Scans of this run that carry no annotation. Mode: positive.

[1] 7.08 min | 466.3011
m/e,Abund
450.4668,6
449.3908,26
448.4668,100
447.5311,16
434.5152,14
431.5092,6
430.5288,9
422.1995,4
421.4477,57
420.4679,27
408.4372,81
406.3950,9
403.4671,15
387.4695,8
386.3050,4
385.4688,8
384.2699,3
378.4473,14
375.4620,4
372.4547,3
369.3868,8
334.3873,4
318.3283,4
308.3748,3
198.9964,3
157.0885,4
141.1705,4
139.9838,4
139.1526,3

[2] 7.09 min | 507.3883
m/e,Abund
462.4182,36
445.2281,6
444.4206,100
408.4004,5
376.4171,27

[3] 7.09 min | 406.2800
m/e,Abund
388.2217,3
378.3327,100
361.2304,36
361.1262,37
360.2268,17
360.1234,9
322.1752,29
306.1805,4
304.1648,43
239.1975,6
233.1164,4
221.1150,4
220.1075,3
209.1168,3
140.1429,10

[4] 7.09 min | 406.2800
m/e,Abund
389.3124,11
388.3849,35
387.3953,6
379.2733,4
378.4619,100
362.0949,6
361.2943,62
360.3302,50
306.3369,6
305.1520,5
304.2693,52

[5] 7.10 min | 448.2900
m/e,Abund
432.2440,10
431.3704,14
430.4438,44
429.5048,5
413.3710,5
412.4206,4
403.3281,100
402.4196,43
390.4754,7
388.4224,4
387.3507,3
385.3923,20
374.4441,4
371.3770,3
367.3704,7
361.4236,3
360.4011,3
346.3607,4
283.1880,70
277.2876,5
207.2114,3
171.2029,12
169.1014,3
153.1241,3
141.1687,3
137.1526,4
123.0976,9
113.1331,4
99.0781,4
97.1147,4

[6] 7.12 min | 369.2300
m/e,Abund
352.3758,13
351.3476,100
350.3907,20
337.3157,20
333.3596,11
327.2534,7
324.3822,7
323.3146,12
321.3420,4
313.2745,6
311.2823,27
310.3167,5
309.2876,76
295.3621,18
293.3200,7
281.2310,6
271.2593,5
269.3240,5
267.2833,7
253.2352,9
249.2875,9
237.2125,15
235.2617,5
233.1441,4
227.2420,4
225.2153,8
197.1998,14
192.9783,8
183.1828,13
181.1362,6
169.1194,4
149.1073,16
139.1713,8
138.1417,9
137.1745,10
105.1375,15

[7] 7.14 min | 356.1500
m/e,Abund
339.4071,21
338.3678,100
337.3907,28
324.3573,10
312.2426,9
295.2667,9
294.3349,5
284.2042,3
283.1944,8
282.1881,11
281.3144,6
255.3034,12
254.1702,9
253.0732,7
188.8627,4
184.2164,4
155.1301,4
154.1467,6
139.1022,4
138.1680,9

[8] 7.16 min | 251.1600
m/e,Abund
233.2629,100
223.2402,4
217.1711,4
215.2075,25
209.1794,14
205.2145,13
195.1581,8
193.2464,9
191.2303,19
187.2174,14
181.1748,3
177.1620,7
175.1625,10
173.1854,3
167.1214,4
159.1527,5
155.1152,3
154.1560,3
151.1979,5
149.1239,3
137.0893,3
123.1201,59
121.1351,5
113.0547,5
109.1067,5

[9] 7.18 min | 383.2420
m/e,Abund
367.3245,68
366.3455,100
356.3821,5
352.3893,21
351.3783,7
349.3184,27
348.3451,8
340.3515,9
339.2915,54
338.3501,15
337.3981,12
328.3000,7
327.3587,6
326.3586,11
324.3915,10
323.2759,8
313.3477,6
310.3022,8
309.3399,6
303.3657,7
298.2431,4
296.3415,6
295.3666,7
285.1223,8
283.3264,36
282.2317,14
268.3351,5
265.2917,5
257.2661,7
256.2912,4
253.1521,6
230.2439,4
209.2213,4
197.2112,6
154.1871,5
124.1661,5

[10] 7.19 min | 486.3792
m/e,Abund
469.4008,5
468.4511,14
467.4709,4
428.4026,19
423.3965,4
387.3298,4
210.8510,14
210.2404,100
153.1958,4

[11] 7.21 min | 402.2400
m/e,Abund
385.2697,83
384.3562,84
383.4099,14
370.3934,3
367.3446,18
366.2768,4
358.0185,5
357.2632,100
356.2509,82
342.3868,4
341.2390,4
339.2229,37
329.3977,4
328.3298,8
327.3581,4
326.3697,3
325.3788,4
323.3730,4
321.3171,5
319.2818,6
318.3138,20
300.3063,5
293.2599,4
267.2548,10
266.1946,15
265.1785,11
253.2474,3
209.2056,5
123.1454,6
97.0319,3

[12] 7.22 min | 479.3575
m/e,Abund
462.4682,100
444.4846,8
434.4229,19
433.3172,6
421.2385,5
416.4290,6
366.4532,3

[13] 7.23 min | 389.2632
m/e,Abund
373.3123,12
372.3888,100
360.4248,3
345.3880,5
334.3567,4
327.3656,7
307.3834,7

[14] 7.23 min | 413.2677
m/e,Abund
397.2169,4
396.2449,47
395.3821,45
394.3958,20
383.4475,4
381.3396,7
377.4479,5
369.2126,6
368.3112,100
367.4092,6
355.3622,9
354.3696,4
353.3569,13
352.3421,4
350.2684,6
349.2504,6
339.3445,6
328.2762,4
327.1947,4
326.2759,38
312.9657,18
297.3255,4
281.2844,4
255.2111,5
228.2269,5
227.1911,7

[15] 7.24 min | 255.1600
m/e,Abund
227.2872,7
223.1856,5
222.2318,4
220.2048,3
219.2578,41
197.2358,11
196.0964,9
195.1806,100
191.2469,11
183.2178,5
181.1710,6
167.1480,5
157.1810,5
154.1746,41
151.1996,4
141.1444,3
140.1615,21
137.0933,14
135.1384,5
131.1559,8
123.1277,15
121.0950,4
113.0911,16
95.1048,4

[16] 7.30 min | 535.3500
m/e,Abund
518.4473,13
517.4274,53
505.5764,5
503.4021,33
501.5107,3
499.3950,3
490.4529,10
477.5264,16
475.4330,10
472.4919,10
462.4865,5
461.3870,7
459.4029,11
448.4884,5
447.3635,4
444.4672,16
441.3692,5
422.4331,4
419.4067,3
376.4266,16
329.2771,4
309.3270,18
293.3031,6
292.2631,6
271.3104,4
210.9870,8
210.2362,100
174.1982,5
156.1942,5
153.1924,4
138.1780,37

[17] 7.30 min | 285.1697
m/e,Abund
267.3161,100
266.3154,15
257.2566,13
249.2968,12
243.2987,15
239.2761,13
229.2124,22
227.2664,7
225.2876,12
223.0862,3
215.2725,5
210.2353,15
209.1758,19
207.2500,3
197.2070,16
172.1963,8
171.1349,4
163.1453,4
149.1829,4
141.1713,6
139.1141,5
138.1624,5
123.0815,9
121.1572,5
111.1531,4

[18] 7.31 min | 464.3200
m/e,Abund
447.3017,98
446.4193,81
445.5036,16
436.4691,5
432.4833,18
429.3712,7
428.4113,6
419.4180,66
418.4300,13
411.4471,6
406.4923,34
404.2658,9
403.3366,5
401.4654,39
391.4279,6
390.3862,28
389.4669,8
388.4031,100
387.3210,12
383.3889,14
377.3840,6
376.4084,9
364.4205,5
363.3760,14
362.3879,12
361.4085,5
352.4088,29
336.0363,5
335.1007,15
334.1872,11
283.3022,7
215.2490,5
157.1354,9
123.0643,12
121.1441,6
113.1282,6

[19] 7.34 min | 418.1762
m/e,Abund
402.0878,5
401.3206,100
400.3912,28
399.3707,11
387.3580,10
383.3999,4
373.3262,15
372.3651,17
360.4213,6
358.3203,4
355.3073,6
316.3542,4

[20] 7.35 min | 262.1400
m/e,Abund
262.1432,100
245.1156,1
244.1422,1
234.1472,1
230.1173,23
219.1388,1
218.1163,1
204.1014,12
203.1053,1
202.1212,3
189.0916,1
188.1066,7
187.1109,2
163.0750,2
162.0908,1
161.0961,2
160.0752,1
159.0800,1
150.0910,1
150.0638,1
149.0955,1
149.0596,3
148.0755,2
140.0702,2
135.0802,1
115.0752,2
101.0596,1

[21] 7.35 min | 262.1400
m/e,Abund
246.0554,4
245.2410,58
243.2310,90
242.2048,6
230.2901,100
227.2754,4
226.2191,4
219.2148,31
218.1915,20
211.0659,4
206.2328,10
205.0828,14
204.2304,88
193.1136,11
192.2120,7
183.2082,4
180.2324,4
179.0096,9
164.9085,6
140.9335,7
139.9749,31
136.1089,6
127.1264,4
125.0634,9
123.1429,9
95.8857,4

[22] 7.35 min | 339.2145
m/e,Abund
339.2122,21
309.2031,6
303.1945,4
293.1714,6
263.1610,100
245.1505,6
233.1502,5
163.0723,26

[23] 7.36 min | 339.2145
m/e,Abund
322.3738,7
321.3647,67
309.3654,12
307.3303,12
303.3687,11
293.3408,15
283.3139,4
265.2729,4
263.9370,13
263.2895,100
255.2997,10
251.3157,8
209.1797,3
123.1658,3

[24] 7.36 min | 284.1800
m/e,Abund
267.9948,7
267.3325,100
265.7210,11
256.1822,6
249.3022,4
225.2321,3
211.1956,5
210.2589,17
209.2473,51
198.2216,3
197.2277,26
196.2096,3
156.1700,4
139.0916,4
138.0559,12
123.1466,8

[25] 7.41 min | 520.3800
m/e,Abund
520.3878,100
492.4009,26
444.3216,14
407.3248,4
380.2761,4
376.2585,78
360.2644,3
140.1431,10
123.0798,3
113.0591,3
102.1274,3
100.1122,3
99.0435,3
97.0642,4

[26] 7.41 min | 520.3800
m/e,Abund
503.5240,16
502.4958,35
488.3561,6
485.4857,3
462.4980,18
457.4420,10
447.4519,5
445.4269,4
444.4906,96
443.6570,10
439.4330,6
435.5357,4
433.5268,8
426.4755,3
423.5194,4
408.4420,8
377.3805,3
376.4350,100
123.0705,4

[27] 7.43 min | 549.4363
m/e,Abund
532.5649,5
531.5538,20
517.5748,10
491.5823,10
489.5260,5
485.3793,9
473.5537,5
462.5021,16
444.4642,100
442.9503,3
377.2459,5
376.3957,79
360.4365,6

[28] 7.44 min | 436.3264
m/e,Abund
409.2886,10
391.2773,100
390.2745,13
378.2756,11
277.1904,15

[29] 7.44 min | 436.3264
m/e,Abund
419.3661,27
418.3965,25
404.4463,4
400.4388,3
392.2332,4
391.3931,100
390.4036,19
378.3870,53
376.3549,5
373.4362,3
335.3032,8
277.2556,53
123.0765,3

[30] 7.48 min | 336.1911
m/e,Abund
318.9586,11
318.3353,100
252.2291,13

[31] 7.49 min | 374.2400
m/e,Abund
357.3300,12
356.3816,46
355.4279,10
346.4127,3
339.3983,4
332.3712,18
330.3204,4
329.2892,60
328.2960,22
319.0095,8
318.2845,100
314.3610,4
313.3216,3
311.3130,14
292.3269,32
291.2946,23
290.3359,10
123.1242,4
113.0527,4

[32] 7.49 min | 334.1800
m/e,Abund
334.1759,64
306.1802,11
250.1179,100

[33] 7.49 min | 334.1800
m/e,Abund
317.3060,5
316.3138,22
306.3788,21
250.2687,100

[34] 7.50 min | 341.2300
m/e,Abund
324.2763,9
323.3751,86
311.2852,3
309.9352,10
309.3071,100
305.3356,34
283.3148,6
257.2808,6
253.3170,18
240.2973,6
239.2361,7
169.1946,4
123.0974,5

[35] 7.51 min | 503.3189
m/e,Abund
487.5136,9
486.4657,50
485.4930,100
471.4750,49
469.5658,8
468.5353,8
467.5718,14
458.4801,21
447.4585,10
445.4677,49
444.7198,18
443.4324,44
439.5163,10
429.4921,23
427.4257,38
426.4243,8
422.4780,11
421.4489,8
415.3860,48
389.4420,8
387.4018,51
371.4090,21
369.4252,10
341.3746,11
313.3255,31
311.2614,24
299.2980,8
297.3338,29
281.1577,19
271.2720,11
255.2740,24
239.2916,19
195.1436,17
123.0961,14

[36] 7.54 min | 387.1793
m/e,Abund
369.4156,8
281.2464,46
265.2301,12
263.2514,18
245.1823,3
233.2656,5
145.1306,5
127.0587,15
119.1295,6
105.1106,100
97.1059,4

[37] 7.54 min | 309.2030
m/e,Abund
291.3051,100
282.2765,3
277.3015,22
273.2932,12
267.3258,3
253.2677,6
251.2569,12
249.2944,8
247.2623,6
239.2251,14
209.1336,7
187.1858,6
181.2016,5
167.2000,3
149.1582,5
137.0286,3
123.1500,7

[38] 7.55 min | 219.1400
m/e,Abund
191.8688,12
191.2431,85
177.9430,24
177.2295,72
165.2158,5
163.1889,81
160.0521,5
159.0668,45
151.1220,6
149.9117,8
149.1919,100
145.0744,16
135.0995,60
133.1530,8
123.1531,16
113.1432,37
107.8796,5
97.1301,4

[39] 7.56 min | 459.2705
m/e,Abund
442.4130,48
441.4899,100
440.5102,27
427.4245,42
423.4297,9
414.4153,24
413.4576,11
403.3774,43
402.4855,10
401.4074,22
400.4445,18
399.4360,19
396.4160,13
395.4227,17
387.4066,18
385.3661,21
383.4522,12
373.3885,14
371.4254,19
367.3913,7
360.2933,30
357.4331,7
356.3926,9
355.4149,8
346.3690,28
345.3992,11
343.2887,10
329.3027,15
327.3724,9
310.3175,9
309.3313,36
277.2298,21
251.2659,14
239.2774,11
195.1655,8
123.0504,11

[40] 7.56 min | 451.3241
m/e,Abund
434.3925,17
433.4737,7
406.3442,24
393.4077,5
389.1497,6
388.3958,100
375.4273,5

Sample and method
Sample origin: Homo sapiens
Mass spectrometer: LTQ Orbitrap Velos
Run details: method: lipidomics LC-MS/MS positive mode, HSS T3 column, LTQ Orbitrap Velos; time: 0 h; material: primary human airway epithelial cells; treatment: mock infection
Dataset: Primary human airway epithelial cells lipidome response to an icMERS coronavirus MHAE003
